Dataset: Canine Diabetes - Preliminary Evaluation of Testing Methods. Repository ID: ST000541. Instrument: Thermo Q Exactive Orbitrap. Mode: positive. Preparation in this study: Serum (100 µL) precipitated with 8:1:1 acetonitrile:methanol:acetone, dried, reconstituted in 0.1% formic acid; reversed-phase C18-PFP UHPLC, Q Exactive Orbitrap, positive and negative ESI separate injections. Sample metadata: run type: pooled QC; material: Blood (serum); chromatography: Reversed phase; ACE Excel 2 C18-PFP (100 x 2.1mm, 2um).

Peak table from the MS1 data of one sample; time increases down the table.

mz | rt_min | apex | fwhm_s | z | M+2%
112.087 | 17.01 | 7.0e5 | 1 | - | -
128.082 | 17.01 | 6.8e5 | 1 | - | -
151.097 | 17.01 | 3.6e5 | 1 | - | -
115.086 | 17.01 | 3.4e5 | 1 | - | -
86.060 | 17.01 | 2.8e5 | 2 | - | -
129.065 | 17.01 | 2.1e5 | 4 | - | -
76.039 | 17.01 | 1.7e5 | 3 | - | -
83.040 | 17.01 | 1.6e5 | 3 | - | -
83.080 | 17.01 | 1.3e5 | 5 | - | -
160.074 | 17.01 | 6.2e5 | 3 | - | -
152.082 | 17.01 | 5.4e5 | 6 | - | -
138.102 | 17.01 | 4.3e5 | 5 | 1 | -
181.108 | 17.01 | 2.7e5 | 3 | - | -
175.098 | 17.01 | 2.4e5 | 3 | - | -
127.086 | 17.01 | 2.3e5 | 2 | - | -
141.079 | 17.01 | 1.5e5 | 3 | - | -
97.052 | 17.02 | 2.8e5 | 2 | - | -
162.090 | 17.02 | 3.3e5 | 4 | - | -
114.068 | 17.02 | 2.5e5 | 3 | - | -
82.048 | 17.02 | 6.7e5 | 1 | - | -
178.084 | 17.02 | 3.0e5 | 4 | - | -
147.066 | 17.02 | 2.2e5 | 5 | - | -
119.081 | 17.02 | 2.2e5 | 8 | - | -
177.077 | 17.02 | 1.8e5 | 4 | - | -
100.063 | 17.03 | 7.1e5 | 5 | - | -
72.044 | 17.03 | 5.6e5 | 4 | - | -
200.092 | 17.03 | 3.6e5 | 4 | - | -
165.089 | 17.03 | 7.3e5 | 4 | - | -
189.113 | 17.03 | 3.7e5 | 5 | - | -
191.092 | 17.03 | 2.7e5 | 4 | - | -
80.049 | 17.03 | 2.1e5 | 4 | - | -
150.103 | 17.03 | 1.6e5 | 3 | - | -
109.063 | 17.04 | 4.3e5 | 5 | - | -
159.066 | 17.04 | 2.6e5 | 5 | - | -
135.067 | 17.04 | 1.6e5 | 3 | - | -
119.060 | 17.04 | 1.5e5 | 6 | - | -
79.042 | 17.04 | 1.4e5 | 5 | - | -
199.085 | 17.04 | 1.3e5 | 4 | - | -
72.068 | 17.04 | 1.2e5 | 4 | - | -
115.075 | 17.04 | 1.2e5 | 6 | - | -
126.074 | 17.04 | 6.2e5 | 4 | 1 | -
136.050 | 17.04 | 3.9e5 | 4 | - | -
166.085 | 17.04 | 2.5e5 | 5 | - | -
121.075 | 17.04 | 1.1e5 | 8 | - | -
100.052 | 17.04 | 2.0e5 | 4 | - | -
122.047 | 17.04 | 1.8e5 | 4 | - | -
82.042 | 17.04 | 1.5e5 | 1 | - | -
122.067 | 17.04 | 1.5e5 | 8 | - | -
112.050 | 17.04 | 1.4e5 | 7 | - | -
194.116 | 17.05 | 3.2e5 | 3 | 1 | -
161.094 | 17.05 | 1.5e5 | 3 | - | -
220.119 | 17.05 | 7.6e5 | 6 | 1 | -
206.115 | 17.05 | 7.4e5 | 4 | 1 | -
229.131 | 17.05 | 6.5e5 | 4 | 1 | -
188.105 | 17.05 | 5.7e5 | 8 | - | -
137.082 | 17.05 | 5.6e5 | 9 | - | -
215.116 | 17.05 | 3.6e5 | 5 | - | -
84.044 | 17.05 | 3.0e5 | 5 | - | -
115.050 | 17.05 | 2.9e5 | 7 | - | -
109.040 | 17.05 | 2.3e5 | 5 | - | -
141.066 | 17.05 | 1.8e5 | 5 | - | -
225.097 | 17.05 | 1.5e5 | 8 | - | -
248.113 | 17.05 | 1.2e5 | 6 | - | -
164.100 | 17.06 | 2.0e5 | 8 | - | -
150.090 | 17.06 | 2.0e5 | 4 | - | -
195.174 | 17.06 | 1.6e5 | 6 | - | -
173.082 | 17.06 | 1.6e5 | 6 | - | -
101.060 | 17.06 | 1.2e5 | 8 | - | -
85.076 | 17.06 | 1.1e5 | 5 | - | -
106.040 | 17.06 | 1.3e5 | 7 | - | -
111.055 | 17.07 | 8.2e5 | 10 | - | -
137.094 | 17.07 | 2.1e5 | 10 | - | -
193.158 | 17.07 | 2.1e5 | 6 | - | -
135.117 | 17.07 | 1.7e5 | 12 | - | -
175.086 | 17.07 | 1.0e5 | 7 | - | -
180.089 | 17.08 | 1.8e5 | 9 | - | -
177.102 | 17.08 | 2.2e5 | 7 | - | -
153.127 | 17.08 | 7.4e5 | 8 | 1 | -
243.134 | 17.08 | 6.1e5 | 7 | - | -
106.052 | 17.08 | 1.6e5 | 10 | - | -
123.117 | 17.08 | 1.5e5 | 2 | - | -
113.060 | 17.09 | 1.1e5 | 7 | - | -
82.042 | 17.09 | 2.1e5 | 7 | - | -
108.097 | 17.10 | 1.2e5 | 6 | - | -
85.065 | 17.10 | 1.1e5 | 9 | - | -
81.063 | 17.10 | 1.3e5 | 5 | - | -
127.111 | 17.11 | 1.7e5 | 11 | - | -
203.112 | 17.11 | 6.0e5 | 8 | - | -
190.108 | 17.11 | 5.1e5 | 6 | - | -
109.101 | 17.11 | 1.9e5 | 12 | - | -
95.085 | 17.11 | 1.4e5 | 12 | - | -
108.039 | 17.12 | 1.0e5 | 2 | - | -
113.096 | 17.12 | 1.6e5 | 8 | - | -
124.076 | 17.13 | 3.7e5 | 7 | - | -
166.061 | 17.13 | 2.1e5 | 8 | - | -
148.074 | 17.13 | 1.9e5 | 11 | - | -
168.096 | 17.14 | 5.6e5 | 8 | - | -
168.089 | 17.14 | 1.1e5 | 5 | - | -
166.108 | 17.14 | 1.2e5 | 7 | - | -
148.082 | 17.15 | 1.0e5 | 7 | - | -
150.079 | 17.17 | 4.3e5 | 7 | - | -
122.059 | 17.17 | 4.3e5 | 9 | - | -
150.066 | 17.17 | 3.1e5 | 6 | - | -
207.087 | 17.17 | 1.3e5 | 6 | - | -
161.026 | 17.17 | 1.2e5 | 1 | - | -
108.055 | 17.17 | 4.6e5 | 5 | - | -
123.117 | 17.18 | 1.5e5 | 1 | - | -
121.059 | 17.18 | 5.8e5 | 11 | - | -
175.098 | 17.18 | 1.6e5 | 4 | - | -
153.077 | 17.19 | 1.1e5 | 5 | - | -
136.076 | 17.20 | 4.3e5 | 5 | - | -
162.079 | 17.20 | 4.3e5 | 8 | - | -
91.029 | 17.22 | 2.7e5 | 3 | - | -
135.037 | 17.22 | 1.9e5 | 2 | - | -
161.138 | 17.23 | 1.1e5 | 3 | - | -
84.068 | 17.32 | 7.1e5 | 6 | 1 | -
152.081 | 17.32 | 3.2e5 | 3 | - | -
97.039 | 17.32 | 2.3e5 | 6 | - | -
135.036 | 17.35 | 1.1e5 | 5 | - | -
113.066 | 17.35 | 1.6e5 | 5 | - | -
135.121 | 17.35 | 1.0e5 | 3 | - | -
86.023 | 17.36 | 2.2e5 | 2 | - | -
91.029 | 17.42 | 3.1e5 | 8 | - | -
86.023 | 17.42 | 3.0e5 | 2 | - | -
86.023 | 17.47 | 2.9e5 | 2 | - | -
